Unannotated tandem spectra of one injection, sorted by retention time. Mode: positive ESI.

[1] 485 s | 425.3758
111.0826 | 21%,
123.1335 | 34%,
131.0872 | 33%,
133.1008 | 30%,
170.1517 | 18%,
175.1377 | 17%,
184.8850 | 25%,
187.1743 | 31%,
189.1630 | 22%,
193.1202 | 21%,
219.1823 | 30%,
243.2292 | 17%,
245.2255 | 28%,
259.2422 | 18%,
266.1329 | 18%,
273.2643 | 30%,
299.1505 | 20%,
308.2919 | 20%,
326.2857 | 20%,
395.2478 | 19%,
423.3165 | 32%,
425.3743 | 100%

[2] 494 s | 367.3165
127.1153 | 70%,
137.1341 | 77%,
194.9752 | 100%,
217.0345 | 56%,
260.0716 | 75%,
262.0143 | 17%,
289.1028 | 62%,
303.2258 | 41%,
306.9573 | 87%,
308.6754 | 76%,
321.0951 | 58%,
365.2034 | 37%,
365.2343 | 53%

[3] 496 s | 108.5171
108.0541 | 100%

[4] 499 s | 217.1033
82.9433 | 8%,
161.8021 | 4%,
174.1104 | 13%,
194.9449 | 10%,
217.1062 | 100%

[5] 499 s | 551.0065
184.0385 | 28%,
188.0599 | 29%,
188.9018 | 30%,
227.9740 | 26%,
262.1461 | 27%,
278.9032 | 26%,
284.8062 | 26%,
311.2955 | 25%,
321.9287 | 24%,
324.8151 | 22%,
347.0941 | 27%,
353.2803 | 20%,
379.3380 | 28%,
386.2231 | 24%,
431.2703 | 20%,
459.6915 | 23%,
528.0019 | 30%,
528.6165 | 21%,
529.0008 | 37%,
536.9905 | 100%,
537.5509 | 35%,
538.0185 | 31%

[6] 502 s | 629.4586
134.0861 | 2%,
175.1305 | 3%,
185.1551 | 2%,
227.1976 | 3%,
283.1766 | 2%,
294.1925 | 2%,
317.1539 | 4%,
322.8741 | 2%,
334.1796 | 2%,
339.3244 | 2%,
372.1001 | 2%,
407.4012 | 3%,
557.3386 | 2%,
569.3969 | 3%,
599.4116 | 3%,
600.4075 | 3%,
626.3592 | 2%,
626.8713 | 3%,
627.4210 | 2%,
627.4858 | 4%,
627.9249 | 3%,
629.4604 | 100%

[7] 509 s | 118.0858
98.9625 | 12%,
118.0849 | 100%

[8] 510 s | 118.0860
118.0874 | 100%

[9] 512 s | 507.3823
95.0862 | 22%,
226.2165 | 27%,
261.2471 | 22%,
278.2455 | 24%,
310.8317 | 17%,
311.2822 | 22%,
339.3330 | 13%,
358.9454 | 6%,
373.2286 | 32%,
374.1750 | 20%,
417.8207 | 21%,
426.7989 | 21%,
439.3122 | 23%,
446.4209 | 6%,
447.3500 | 63%,
448.3617 | 42%,
449.3673 | 24%,
479.0686 | 22%,
489.8226 | 49%,
505.3404 | 35%,
505.3940 | 18%,
507.3759 | 100%

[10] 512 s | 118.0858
117.0912 | 15%,
118.0859 | 100%,
118.1043 | 16%

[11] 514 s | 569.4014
89.0636 | 31%,
145.0509 | 38%,
190.9259 | 18%,
203.1774 | 24%,
247.1215 | 21%,
280.2594 | 30%,
281.2878 | 31%,
282.2808 | 45%,
282.8232 | 26%,
283.2818 | 67%,
283.3163 | 17%,
311.3093 | 40%,
330.2637 | 31%,
481.2525 | 20%,
535.4199 | 21%,
539.5089 | 26%,
548.1959 | 23%,
550.4714 | 30%,
566.5067 | 24%,
566.5812 | 49%,
567.4404 | 23%,
569.4058 | 100%

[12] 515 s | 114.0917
113.0769 | 11%,
114.0528 | 10%,
114.0904 | 100%

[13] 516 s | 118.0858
118.0857 | 100%,
118.1385 | 13%

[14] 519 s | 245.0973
124.0890 | 13%,
184.8892 | 21%,
221.9893 | 2%,
245.1001 | 100%

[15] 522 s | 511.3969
82.9425 | 6%,
124.0798 | 5%,
166.0918 | 4%,
177.8634 | 2%,
199.0955 | 2%,
207.1325 | 4%,
211.1460 | 3%,
243.0695 | 2%,
263.1449 | 3%,
311.2802 | 3%,
326.8260 | 2%,
341.2085 | 4%,
375.1914 | 3%,
378.9608 | 3%,
436.6664 | 3%,
481.3322 | 4%,
492.5502 | 2%,
507.8272 | 3%,
508.3708 | 3%,
509.4200 | 3%,
509.5570 | 2%,
511.3949 | 100%

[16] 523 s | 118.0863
101.0575 | 19%,
118.0881 | 100%

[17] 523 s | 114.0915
87.5419 | 6%,
114.0912 | 100%

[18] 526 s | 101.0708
101.0713 | 100%

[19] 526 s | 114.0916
94.9436 | 12%,
114.0905 | 100%

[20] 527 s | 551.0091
146.0229 | 37%,
158.9652 | 36%,
184.0728 | 36%,
195.1204 | 30%,
202.1308 | 28%,
225.1814 | 32%,
265.2164 | 30%,
276.2699 | 34%,
296.2691 | 30%,
386.8345 | 41%,
417.8893 | 32%,
418.8593 | 28%,
449.3725 | 54%,
458.8580 | 29%,
479.7187 | 30%,
509.9716 | 40%,
525.4949 | 29%,
528.0031 | 67%,
529.4829 | 39%,
530.5129 | 35%,
537.0255 | 100%,
549.4143 | 28%

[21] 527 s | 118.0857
117.9581 | 15%,
118.0865 | 100%

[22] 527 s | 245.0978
124.1315 | 100%,
175.9659 | 80%,
179.9745 | 78%,
227.1976 | 20%,
229.1484 | 57%

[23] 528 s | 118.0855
118.0892 | 100%

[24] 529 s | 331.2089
91.0517 | 16%,
117.0755 | 24%,
162.9046 | 41%,
163.9053 | 13%,
231.2097 | 10%,
262.8388 | 19%,
281.3053 | 4%,
292.2639 | 18%,
304.8592 | 11%,
308.9196 | 15%,
329.1628 | 13%,
329.2277 | 13%,
331.2100 | 100%

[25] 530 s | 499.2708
80.9470 | 8%,
91.9808 | 6%,
211.1574 | 9%,
213.1609 | 8%,
226.9468 | 6%,
233.0997 | 9%,
233.8120 | 2%,
237.1490 | 2%,
243.1177 | 5%,
284.8187 | 7%,
286.8118 | 7%,
311.1139 | 8%,
349.3792 | 11%,
354.3461 | 4%,
366.1715 | 8%,
413.3391 | 5%,
417.1910 | 8%,
422.2392 | 7%,
454.8412 | 2%,
496.3605 | 6%,
496.3851 | 11%,
499.2770 | 100%

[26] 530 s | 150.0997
110.0679 | 24%,
116.9671 | 22%,
150.1035 | 100%

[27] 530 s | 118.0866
92.5031 | 32%,
110.0588 | 22%,
118.0900 | 100%

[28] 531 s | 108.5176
97.5140 | 100%

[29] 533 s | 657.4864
133.0876 | 7%,
149.1263 | 4%,
195.1223 | 2%,
227.1017 | 3%,
228.1057 | 3%,
283.1931 | 4%,
296.6996 | 4%,
311.3017 | 3%,
327.1983 | 3%,
375.1961 | 3%,
452.2896 | 3%,
481.2653 | 2%,
499.3723 | 3%,
511.3642 | 3%,
517.3590 | 3%,
525.2944 | 4%,
601.3333 | 3%,
643.6411 | 3%,
654.1754 | 3%,
655.4644 | 11%,
655.5534 | 3%,
657.4894 | 100%

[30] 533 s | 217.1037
176.1237 | 14%,
192.9684 | 9%,
202.0961 | 12%,
217.1050 | 100%

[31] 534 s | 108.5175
108.1014 | 100%

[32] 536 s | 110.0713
109.0738 | 84%,
110.0697 | 100%

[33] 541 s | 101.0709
100.1134 | 10%,
101.0707 | 100%

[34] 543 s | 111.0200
92.9519 | 70%,
100.9450 | 21%,
106.0130 | 100%

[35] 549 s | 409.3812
81.0738 | 24%,
95.0846 | 44%,
104.0094 | 19%,
123.1172 | 34%,
135.1156 | 21%,
137.1381 | 34%,
173.0598 | 19%,
175.1590 | 19%,
201.1623 | 31%,
215.1794 | 18%,
229.1924 | 18%,
231.2094 | 40%,
242.0974 | 24%,
265.2091 | 26%,
271.2440 | 21%,
301.2733 | 25%,
327.3033 | 34%,
337.8143 | 24%,
339.3001 | 20%,
391.3344 | 27%,
407.3191 | 37%,
409.3799 | 100%

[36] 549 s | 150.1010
110.0714 | 74%,
121.0849 | 100%

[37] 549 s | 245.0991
124.0887 | 100%,
203.1326 | 97%,
226.1575 | 97%

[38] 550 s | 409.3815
97.1022 | 100%,
101.1298 | 14%,
109.0996 | 53%,
111.1146 | 83%,
149.1329 | 47%,
151.1581 | 73%,
175.1416 | 36%,
177.1734 | 75%,
224.0663 | 14%,
241.0420 | 20%,
272.2403 | 28%,
289.0200 | 29%,
290.9866 | 48%,
326.1875 | 50%,
340.0380 | 48%,
356.1805 | 14%,
384.2297 | 14%,
393.2329 | 37%,
405.3312 | 38%

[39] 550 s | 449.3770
107.9718 | 23%,
145.0990 | 5%,
155.9966 | 20%,
201.0242 | 28%,
218.0673 | 26%,
240.9133 | 18%,
281.1265 | 7%,
307.1853 | 30%,
321.1997 | 11%,
332.9045 | 5%,
342.3422 | 5%,
376.1599 | 18%,
380.3422 | 5%,
382.9943 | 13%,
415.3938 | 19%,
447.2121 | 21%,
447.2920 | 100%,
447.3558 | 45%,
449.3755 | 38%

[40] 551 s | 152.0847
116.9604 | 56%,
124.0880 | 100%,
125.0710 | 79%,
133.9696 | 56%

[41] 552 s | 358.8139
133.9818 | 72%,
184.8848 | 55%,
190.8919 | 63%,
297.2595 | 57%,
313.1624 | 63%,
341.2422 | 68%,
357.2020 | 65%,
357.2806 | 100%

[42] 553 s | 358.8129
163.0771 | 24%,
190.9011 | 100%,
208.9082 | 26%,
209.9175 | 28%,
282.2980 | 4%,
307.2589 | 16%

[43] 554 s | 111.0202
106.0151 | 100%

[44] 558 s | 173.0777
157.0697 | 3%,
173.0770 | 100%

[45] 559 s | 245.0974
117.9817 | 18%,
175.1040 | 5%,
189.0511 | 19%,
245.0973 | 100%

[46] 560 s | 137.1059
136.0860 | 100%,
136.1111 | 73%,
137.0704 | 66%,
137.0885 | 90%,
137.1140 | 92%

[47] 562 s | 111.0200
100.6399 | 100%

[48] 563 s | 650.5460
104.0714 | 10%,
108.0876 | 6%,
114.0622 | 5%,
137.1330 | 4%,
148.9343 | 4%,
166.1532 | 4%,
167.1593 | 5%,
198.1453 | 5%,
249.2439 | 5%,
311.2857 | 4%,
328.2944 | 7%,
334.2739 | 12%,
335.2821 | 7%,
337.1559 | 5%,
368.9091 | 6%,
393.3184 | 5%,
402.3341 | 12%,
403.3501 | 6%,
481.2788 | 6%,
492.2951 | 5%,
647.4832 | 4%,
650.5501 | 100%

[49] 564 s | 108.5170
108.0555 | 100%,
108.4911 | 55%

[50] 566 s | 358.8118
90.9750 | 75%,
126.0275 | 12%,
161.0159 | 67%,
190.9053 | 73%,
191.8997 | 72%,
195.1252 | 28%,
208.8409 | 40%,
208.9104 | 74%,
210.9223 | 62%,
242.9417 | 60%,
278.1277 | 41%,
311.1777 | 100%,
317.2396 | 42%,
331.3369 | 38%,
357.1465 | 60%,
357.1876 | 60%,
357.2191 | 68%,
357.2651 | 51%

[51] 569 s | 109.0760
109.0759 | 100%

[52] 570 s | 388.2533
128.1177 | 68%,
218.0388 | 55%,
229.0762 | 12%,
260.0835 | 100%,
371.2323 | 54%,
372.2447 | 42%,
386.3145 | 38%

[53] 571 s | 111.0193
84.6859 | 100%

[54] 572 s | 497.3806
483.6200 | 5%,
493.9016 | 3%,
497.3833 | 100%

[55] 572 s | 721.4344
80.9482 | 28%,
82.9463 | 12%,
157.1202 | 12%,
173.1157 | 12%,
309.2684 | 4%,
313.2056 | 7%,
349.2610 | 6%,
398.2624 | 14%,
437.3944 | 10%,
448.2916 | 14%,
498.3771 | 13%,
554.3465 | 12%,
583.4016 | 14%,
621.4230 | 9%,
653.7377 | 4%,
663.2098 | 6%,
663.4785 | 100%,
664.4809 | 52%,
665.4935 | 17%,
667.9684 | 10%,
681.1299 | 5%,
717.9788 | 8%

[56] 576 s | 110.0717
108.5171 | 22%,
110.0701 | 100%

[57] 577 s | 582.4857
81.0706 | 2%,
91.0560 | 2%,
96.0865 | 2%,
101.0732 | 2%,
104.0665 | 2%,
121.1033 | 4%,
164.9239 | 3%,
176.1529 | 2%,
184.1296 | 2%,
186.1105 | 2%,
198.1451 | 3%,
210.9266 | 2%,
211.9271 | 2%,
242.8559 | 2%,
334.2733 | 20%,
335.2866 | 3%,
364.2753 | 3%,
365.2872 | 3%,
369.3598 | 2%,
432.9438 | 2%,
466.1753 | 2%,
582.4868 | 100%

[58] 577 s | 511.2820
140.9021 | 5%,
142.9393 | 100%,
142.9932 | 6%,
143.9342 | 7%,
160.9497 | 12%,
216.9038 | 5%,
223.8785 | 5%,
282.9896 | 5%,
307.0280 | 6%,
318.7841 | 7%,
337.1570 | 5%,
340.9809 | 5%,
360.2821 | 1%,
367.2271 | 8%,
469.3797 | 8%,
486.9691 | 2%,
487.4752 | 2%,
494.4306 | 7%,
505.2881 | 6%,
508.4202 | 2%,
509.4760 | 5%,
511.2802 | 36%

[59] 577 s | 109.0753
109.0760 | 100%

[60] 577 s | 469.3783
104.9691 | 8%,
187.8816 | 3%,
191.1624 | 8%,
236.0123 | 3%,
284.8021 | 5%,
287.1754 | 28%,
289.1686 | 11%,
342.8643 | 10%,
344.9776 | 5%,
347.2868 | 5%,
449.4538 | 13%,
450.0182 | 7%,
467.2532 | 9%,
469.3777 | 100%

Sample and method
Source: Homo sapiens
Acquired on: maXis
Extract: ethanol-water 1:1
Material: facial skin swab
Method: C18 reverse phase, ESI positive, maXis
Clinical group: healthy
Study: Shiseido skin samples
Repository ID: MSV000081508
